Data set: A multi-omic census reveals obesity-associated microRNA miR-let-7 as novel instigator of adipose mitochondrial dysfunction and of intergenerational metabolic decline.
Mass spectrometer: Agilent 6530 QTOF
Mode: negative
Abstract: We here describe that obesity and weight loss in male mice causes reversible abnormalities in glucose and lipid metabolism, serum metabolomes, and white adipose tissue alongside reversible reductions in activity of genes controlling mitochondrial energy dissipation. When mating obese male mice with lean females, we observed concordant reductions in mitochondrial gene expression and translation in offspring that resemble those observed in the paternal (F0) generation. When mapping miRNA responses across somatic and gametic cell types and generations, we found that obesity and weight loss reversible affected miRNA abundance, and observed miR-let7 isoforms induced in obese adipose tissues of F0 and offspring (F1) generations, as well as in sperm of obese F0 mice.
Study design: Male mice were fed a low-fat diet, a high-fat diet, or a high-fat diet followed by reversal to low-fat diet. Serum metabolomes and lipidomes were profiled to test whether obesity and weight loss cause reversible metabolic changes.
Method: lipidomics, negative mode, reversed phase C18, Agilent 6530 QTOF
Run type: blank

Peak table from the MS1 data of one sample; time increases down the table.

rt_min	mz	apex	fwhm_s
9.37	146.977	9.7e2	5
9.38	202.036	1.3e3	8
9.38	383.016	1.1e3	23
9.38	367.360	9.3e2	19
9.39	202.991	1.1e3	23
9.39	487.307	1.1e3	49
9.39	381.227	9.2e2	10
9.40	146.973	1.2e3	7
9.40	171.098	1.1e3	3
9.40	622.008	1.0e3	11
9.41	341.116	1.7e3	7
9.41	396.991	9.8e2	19
9.42	225.019	1.5e3	2
9.42	602.977	1.3e3	23
9.42	241.220	9.6e2	13
9.42	529.039	9.5e2	3
9.42	731.013	1.3e3	56
9.42	471.022	9.9e2	6
9.42	469.208	9.8e2	3
9.42	139.009	9.4e2	6
9.43	860.989	9.3e2	13
9.44	198.978	1.4e3	10
9.44	138.023	1.3e3	6
9.44	374.025	1.0e3	4
9.44	282.979	9.5e2	4
9.44	770.996	9.3e2	31
9.45	873.026	1.7e3	36
9.45	340.127	1.3e3	5
9.45	157.124	1.2e3	27
9.45	269.249	1.1e3	22
9.45	226.000	1.1e3	6
9.45	766.985	1.0e3	39
9.46	179.061	1.5e3	77
9.46	423.137	1.3e3	12
9.46	234.980	1.2e3	24
9.46	308.005	9.1e2	3
9.47	602.982	1.5e3	5
9.47	489.286	1.4e3	30
9.47	381.166	1.0e3	5
9.47	382.137	1.0e3	12
